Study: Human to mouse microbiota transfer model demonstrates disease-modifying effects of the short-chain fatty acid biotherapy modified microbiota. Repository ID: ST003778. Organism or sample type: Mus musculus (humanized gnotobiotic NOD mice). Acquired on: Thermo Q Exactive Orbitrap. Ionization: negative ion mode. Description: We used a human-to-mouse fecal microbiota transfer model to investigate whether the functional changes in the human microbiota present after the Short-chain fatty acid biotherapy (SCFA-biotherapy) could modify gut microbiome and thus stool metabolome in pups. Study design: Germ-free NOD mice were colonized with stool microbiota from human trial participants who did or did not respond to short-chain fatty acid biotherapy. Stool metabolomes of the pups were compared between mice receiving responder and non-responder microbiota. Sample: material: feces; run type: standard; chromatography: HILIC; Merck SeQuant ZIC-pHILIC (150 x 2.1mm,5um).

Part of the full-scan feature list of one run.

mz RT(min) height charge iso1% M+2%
562.7968 9.44 7.6e4 - - -
176.0577 9.44 6.6e4 - - -
579.8127 9.44 3.8e4 - - -
553.7979 9.44 3.5e4 - - -
620.7826 9.44 3.0e4 - - -
184.0331 9.46 4.4e4 - - -
100.9782 9.46 3.0e4 - - -
425.8429 9.47 6.6e4 - - -
94.9903 9.49 4.7e4 - - -
106.0410 9.52 1.1e5 - - -
840.6974 9.52 9.1e4 - - -
112.9538 9.52 4.5e4 - - -
353.8887 9.52 4.1e4 - - -
208.8565 9.54 4.1e4 - - -
587.8006 9.54 3.5e4 - - -
210.8539 9.54 3.3e4 - - -
563.2937 9.55 4.1e4 - - -
431.8677 9.55 3.9e4 - - -
545.8137 9.55 3.5e4 - - -
576.8035 9.58 4.8e4 - - -
439.8517 9.58 3.7e4 - - -
609.7871 9.60 4.9e4 - - -
1014.6677 9.60 4.4e4 - - -
368.3834 9.60 3.5e4 - - -
348.8866 9.60 3.0e4 - - -
406.8698 9.62 3.8e4 - - -
662.7644 9.62 3.8e4 - - -
503.8235 9.63 8.5e4 - - -
325.9038 9.63 3.4e4 - - -
523.8189 9.65 6.0e4 - - -
299.8821 9.65 5.1e4 - - -
818.7093 9.65 4.9e4 - - -
526.8356 9.65 3.3e4 - - -
690.7584 9.65 3.1e4 - - -
255.9009 9.66 4.9e4 - - -
629.7835 9.66 3.9e4 - - -
453.8488 9.66 3.7e4 - - -
345.8790 9.66 3.5e4 - - -
534.8205 9.66 3.0e4 - - -
292.3971 9.70 3.2e4 - - -
946.6593 9.71 4.7e4 - - -
436.8444 9.73 3.3e4 - - -
389.8761 9.74 6.4e4 - - -
556.8035 9.74 5.3e4 - - -
167.0824 9.74 3.7e4 - - -
825.7254 9.74 3.1e4 - - -
467.8299 9.76 4.4e4 - - -
520.8132 9.76 4.3e4 - - -
93.0012 9.76 3.7e4 - - -
163.0618 9.77 3.2e4 - - -
236.0790 9.79 1.5e5 - - -
85.9994 9.79 3.1e4 - - -
100.9784 9.81 3.3e4 - - -
373.8840 9.84 6.8e4 - - -
117.0556 9.84 4.1e4 - - -
758.7527 9.84 3.1e4 - - -
161.0458 9.87 4.0e4 - - -
1030.6398 9.87 3.4e4 - - -
100.9923 9.89 4.4e4 - - -
106.0410 9.93 1.4e5 - - -
369.4156 9.95 4.9e4 - - -
467.3940 9.97 1.1e5 - - -
528.3614 9.97 4.4e4 - - -
372.4206 9.97 4.1e4 - - -
570.3493 9.97 3.6e4 - - -
146.0246 9.97 3.1e4 - - -
414.4118 9.98 1.4e5 2 27 -
475.3775 9.98 1.0e5 - - -
358.4215 9.98 1.0e5 - - -
316.4306 9.98 9.5e4 - - -
378.4179 9.98 8.0e4 - - -
389.4126 9.98 5.0e4 - - -
350.4381 9.98 3.4e4 - - -
250.0034 9.98 3.1e4 - - -
421.9398 9.98 3.1e4 - - -
383.9660 10.00 1.5e5 - - -
194.0606 10.00 8.6e4 - - -
467.9483 10.00 8.4e4 - - -
411.4033 10.00 7.4e4 - - -
422.3973 10.00 7.4e4 - - -
455.0438 10.00 4.8e4 - - -
419.3906 10.00 4.5e4 - - -
374.9738 10.00 4.3e4 - - -
405.9740 10.00 3.7e4 - - -
486.3717 10.00 3.7e4 - - -
308.4480 10.00 3.5e4 - - -
530.9117 10.00 3.0e4 - - -
561.0079 10.01 4.0e4 - - -
411.0808 10.01 3.7e4 - - -
232.0014 10.01 3.6e4 - - -
742.4982 10.01 3.5e4 - - -
633.8674 10.01 3.3e4 - - -
386.4046 10.01 3.0e4 - - -
328.4444 10.03 1.3e5 - - -
434.4079 10.03 1.1e5 - - -
278.0282 10.03 9.3e4 - - -
555.9011 10.03 8.4e4 - - -
520.3755 10.03 8.1e4 - - -
478.3835 10.03 6.0e4 - - -
480.9374 10.03 5.1e4 - - -
201.1133 10.03 4.7e4 - - -
435.9416 10.03 3.6e4 - - -
461.9315 10.03 3.6e4 - - -
424.9476 10.03 3.6e4 - - -
477.0264 10.03 3.5e4 - - -
377.9574 10.03 3.4e4 - - -
472.3718 10.03 3.3e4 - - -
403.4194 10.03 3.2e4 - - -
617.9013 10.04 5.2e4 - - -
517.3678 10.04 5.1e4 - - -
527.9037 10.04 4.8e4 - - -
100.9963 10.04 4.8e4 - - -
343.9732 10.04 4.2e4 - - -
355.9674 10.04 4.0e4 - - -
745.8465 10.04 3.7e4 - - -
586.9010 10.04 3.2e4 - - -
173.0454 10.04 3.1e4 - - -
144.0665 10.04 3.0e4 - - -
381.4258 10.06 1.6e5 - - -
93.0341 10.06 8.9e4 - - -
639.8838 10.06 7.9e4 - - -
279.0231 10.06 7.3e4 - - -
464.3855 10.06 6.7e4 - - -
217.0312 10.06 6.7e4 - - -
442.3945 10.06 5.0e4 - - -
549.8922 10.06 4.3e4 - - -
511.9380 10.06 4.1e4 - - -
319.4385 10.06 3.7e4 - - -
477.9303 10.06 3.6e4 - - -
595.9205 10.06 3.3e4 - - -
381.9273 10.06 3.3e4 - - -
761.4699 10.06 3.2e4 - - -
271.9942 10.06 3.0e4 - - -
296.0128 10.08 5.0e4 - - -
148.0403 10.08 4.5e4 - - -
581.3431 10.08 3.3e4 - - -
194.0161 10.09 8.9e4 - - -
194.0699 10.09 6.5e4 - - -
431.3998 10.09 6.0e4 - - -
443.9272 10.09 4.9e4 - - -
100.9921 10.09 4.3e4 - - -
573.3565 10.11 4.1e4 - - -
336.4286 10.11 3.2e4 - - -
100.9924 10.19 4.4e4 - - -
292.1918 10.19 3.1e4 - - -
308.9580 10.20 4.1e4 - - -
480.8937 10.20 3.8e4 - - -
453.1054 10.22 3.8e4 - - -
97.0294 10.23 1.5e5 - - -
374.9290 10.23 4.3e4 - - -
163.0012 10.25 6.3e4 - - -
202.9939 10.25 3.4e4 - - -
156.0667 10.25 3.0e4 - - -
629.9034 10.25 3.0e4 - - -
268.9655 10.25 3.0e4 - - -
440.8865 10.27 9.5e4 - - -
387.8985 10.27 3.2e4 - - -
668.7643 10.27 3.0e4 - - -
119.0349 10.28 6.0e4 - - -
159.0299 10.28 4.8e4 - - -
520.8134 10.28 3.8e4 - - -
407.8953 10.28 3.3e4 - - -
177.0403 10.30 4.3e4 - - -
163.0248 10.31 3.5e4 - - -
336.8954 10.33 6.3e4 - - -
228.0512 10.35 6.1e4 - - -
659.7633 10.36 3.9e4 - - -
450.8164 10.36 3.5e4 - - -
418.3578 10.39 3.5e4 2 64 -
654.7862 10.39 3.2e4 - - -
214.0347 10.39 3.0e4 - - -
715.7506 10.41 3.7e4 - - -
117.0364 10.43 6.8e4 - - -
693.7664 10.43 3.2e4 - - -
129.0386 10.49 5.9e4 - - -
428.8590 10.49 3.0e4 - - -
150.0172 10.50 4.5e4 - - -
144.9707 10.50 4.0e4 - - -
498.0187 10.52 3.2e4 - - -
264.1088 10.55 1.4e5 - - -
158.1186 10.55 8.8e4 - - -
454.0551 10.55 3.7e4 - - -
348.0910 10.57 1.0e5 1 19 -
160.0978 10.57 9.7e4 - - -
524.8679 10.57 3.2e4 - - -
204.0876 10.58 5.7e4 - - -
202.1084 10.60 9.9e4 - - -
100.9784 10.62 4.4e4 - - -
109.0406 10.63 6.2e4 - - -
531.8088 10.63 4.2e4 - - -
259.0732 10.65 3.0e4 - - -
314.1244 10.68 1.2e5 - - -
100.9927 10.68 4.1e4 - - -
662.7656 10.71 4.7e4 - - -
144.9706 10.71 3.8e4 - - -
100.9784 10.73 4.8e4 - - -
738.7580 10.74 3.0e4 - - -
252.1239 10.76 4.6e4 - - -
673.7642 10.76 4.2e4 - - -
637.7750 10.76 4.0e4 - - -
